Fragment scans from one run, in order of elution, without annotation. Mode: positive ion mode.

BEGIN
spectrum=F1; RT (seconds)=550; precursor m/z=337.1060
#m/e|relative abundance
133.108|173
168.035|643
190.906|413
199.249|58
234.784|500
243.896|394
253.888|307
272.938|413
276.866|490
322.184|355
335.180|230
337.107|999
END

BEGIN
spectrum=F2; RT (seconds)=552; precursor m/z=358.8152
#m/e|relative abundance
129.980|496
150.090|387
181.944|380
184.900|418
190.899|999
190.972|395
191.899|271
209.923|434
243.893|325
265.005|434
297.059|325
314.163|472
351.836|333
357.219|380
END

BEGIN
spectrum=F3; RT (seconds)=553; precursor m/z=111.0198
#m/e|relative abundance
99.512|999
100.510|289
101.587|185
108.515|649
109.513|675
END

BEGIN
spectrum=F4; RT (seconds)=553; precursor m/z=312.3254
#m/e|relative abundance
184.889|181
219.129|125
226.949|103
237.123|212
243.840|134
245.000|56
312.324|999
END

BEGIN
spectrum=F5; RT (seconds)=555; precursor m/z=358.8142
#m/e|relative abundance
90.977|338
163.077|448
184.886|999
185.887|358
190.903|358
190.949|310
191.901|400
208.912|407
229.104|269
242.838|276
271.903|289
317.157|255
339.334|262
358.809|351
END

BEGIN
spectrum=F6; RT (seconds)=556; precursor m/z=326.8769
#m/e|relative abundance
90.976|819
158.964|275
161.043|275
191.029|227
204.864|211
213.007|280
233.894|254
235.912|217
239.145|301
245.887|259
245.965|259
261.899|999
265.157|238
280.907|222
END

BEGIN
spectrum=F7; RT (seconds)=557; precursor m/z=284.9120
#m/e|relative abundance
80.947|441
133.974|639
202.868|468
215.200|567
215.892|567
238.883|639
240.869|423
242.876|495
243.878|405
247.242|468
260.880|612
261.899|999
263.895|414
279.908|405
END

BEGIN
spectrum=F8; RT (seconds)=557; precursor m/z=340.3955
#m/e|relative abundance
90.977|330
109.103|516
113.128|500
246.892|467
279.124|338
282.288|580
312.910|218
338.343|427
340.397|999
END

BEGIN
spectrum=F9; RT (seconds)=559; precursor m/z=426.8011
#m/e|relative abundance
90.976|702
95.086|438
107.966|446
184.886|702
190.901|999
206.980|396
270.303|363
294.791|462
347.798|405
378.879|347
408.348|429
424.366|355
425.230|421
425.283|487
END

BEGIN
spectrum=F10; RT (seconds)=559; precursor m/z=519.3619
#m/e|relative abundance
158.963|344
168.917|291
184.887|397
186.933|324
190.903|556
191.898|390
208.913|364
216.921|311
290.835|291
299.063|324
343.772|370
446.735|337
450.740|298
519.360|999
END

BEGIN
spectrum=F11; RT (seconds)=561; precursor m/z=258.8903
#m/e|relative abundance
90.973|999
107.966|504
155.970|478
171.995|470
176.084|435
190.030|529
190.903|316
217.885|384
235.892|478
240.882|316
END

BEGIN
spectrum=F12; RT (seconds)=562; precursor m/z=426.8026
#m/e|relative abundance
90.979|662
95.016|687
120.982|425
122.857|375
230.886|350
258.892|512
285.816|624
310.821|575
312.829|337
360.789|887
361.817|275
369.206|412
379.897|375
425.285|999
END

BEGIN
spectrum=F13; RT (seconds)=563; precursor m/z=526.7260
#m/e|relative abundance
185.880|500
190.897|999
190.977|391
191.904|478
192.913|362
223.039|391
275.264|391
351.911|434
357.159|427
381.331|376
405.777|405
410.767|427
479.744|398
523.605|369
END

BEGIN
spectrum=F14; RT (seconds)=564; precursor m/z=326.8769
#m/e|relative abundance
90.978|273
158.965|999
165.169|339
174.865|245
212.891|231
214.152|259
214.915|269
220.869|278
240.869|221
279.901|500
284.909|344
287.158|245
308.327|273
312.867|221
END

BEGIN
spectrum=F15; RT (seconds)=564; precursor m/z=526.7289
#m/e|relative abundance
107.966|318
175.017|328
185.882|388
187.951|263
190.030|328
190.904|999
205.074|278
218.914|249
245.841|249
282.301|318
320.862|278
403.929|263
458.761|249
524.694|432
END

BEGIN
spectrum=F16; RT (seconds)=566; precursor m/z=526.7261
#m/e|relative abundance
80.947|476
188.910|407
190.901|999
208.906|446
215.997|430
226.930|353
351.716|407
354.952|361
360.830|361
382.785|553
412.859|361
416.722|407
419.962|377
524.447|415
END

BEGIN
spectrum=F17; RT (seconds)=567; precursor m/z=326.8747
#m/e|relative abundance
90.978|984
92.979|423
158.962|868
163.911|387
165.920|489
204.864|387
212.882|379
243.886|350
245.883|343
246.876|343
263.888|416
279.913|591
296.199|460
325.267|999
END

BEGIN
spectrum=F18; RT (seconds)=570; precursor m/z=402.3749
#m/e|relative abundance
105.071|138
132.077|86
150.091|171
162.907|113
168.037|110
175.036|97
202.930|113
206.897|128
225.898|106
233.026|93
265.902|102
382.766|89
384.760|115
402.374|999
END

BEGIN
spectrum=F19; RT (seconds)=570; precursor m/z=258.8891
#m/e|relative abundance
90.977|999
190.900|573
235.894|228
243.161|287
253.913|228
END

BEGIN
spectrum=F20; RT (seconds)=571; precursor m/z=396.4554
#m/e|relative abundance
158.963|112
168.038|42
172.988|44
208.921|47
226.951|52
226.981|44
230.897|49
243.186|48
276.330|45
284.811|89
333.830|44
352.812|42
394.346|297
396.457|999
END

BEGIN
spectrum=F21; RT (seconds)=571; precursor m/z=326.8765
#m/e|relative abundance
90.976|350
107.968|350
158.963|999
184.883|321
190.908|335
242.848|328
253.910|394
261.897|372
263.886|284
283.906|372
285.816|284
287.313|321
325.257|438
325.331|401
END

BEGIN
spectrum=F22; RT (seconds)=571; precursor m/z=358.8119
#m/e|relative abundance
123.068|259
152.101|382
155.097|253
156.982|241
158.963|194
163.072|229
184.890|476
190.900|999
192.080|306
206.892|341
208.910|264
290.171|317
310.835|282
324.822|259
END

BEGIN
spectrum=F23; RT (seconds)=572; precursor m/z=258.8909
#m/e|relative abundance
90.975|999
90.992|257
184.924|293
190.022|458
256.976|293
END

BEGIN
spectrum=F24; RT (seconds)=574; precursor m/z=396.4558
#m/e|relative abundance
90.980|82
101.099|77
156.979|61
158.963|66
168.038|49
173.008|46
184.886|87
191.026|55
216.918|46
226.955|56
227.197|48
278.267|52
394.343|189
396.455|999
END

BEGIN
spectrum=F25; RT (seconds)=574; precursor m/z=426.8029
#m/e|relative abundance
90.978|922
104.008|444
184.888|435
185.885|495
208.910|478
242.854|538
253.875|435
258.879|495
288.967|504
383.244|384
388.783|410
411.431|427
424.419|478
425.284|999
END

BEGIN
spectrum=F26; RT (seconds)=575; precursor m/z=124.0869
#m/e|relative abundance
83.061|47
124.087|999
END

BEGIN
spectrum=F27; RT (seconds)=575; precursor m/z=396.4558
#m/e|relative abundance
123.941|50
158.963|75
161.020|48
188.905|56
190.902|46
226.948|129
228.875|53
333.318|42
349.180|44
354.383|60
363.736|48
379.316|68
394.351|95
396.456|999
END

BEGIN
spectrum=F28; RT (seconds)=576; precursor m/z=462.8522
#m/e|relative abundance
90.975|393
120.940|369
158.960|778
183.200|418
188.974|352
226.951|999
282.822|418
292.097|393
293.172|410
295.136|369
296.867|434
308.808|426
448.227|516
460.255|483
END

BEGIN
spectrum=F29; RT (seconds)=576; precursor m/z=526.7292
#m/e|relative abundance
107.044|321
182.894|373
190.904|999
191.900|304
192.860|333
285.294|327
341.229|316
343.271|316
343.768|304
381.315|299
382.318|304
446.705|356
479.382|287
523.606|419
END

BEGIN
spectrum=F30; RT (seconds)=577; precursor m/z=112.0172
#m/e|relative abundance
88.006|519
97.007|397
100.010|549
101.011|999
106.014|511
109.016|557
END

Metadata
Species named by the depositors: Homo sapiens
MS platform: maXis
Material: personal beauty product
Method: UPLC-Q-TOF maXis positive mode
Dataset: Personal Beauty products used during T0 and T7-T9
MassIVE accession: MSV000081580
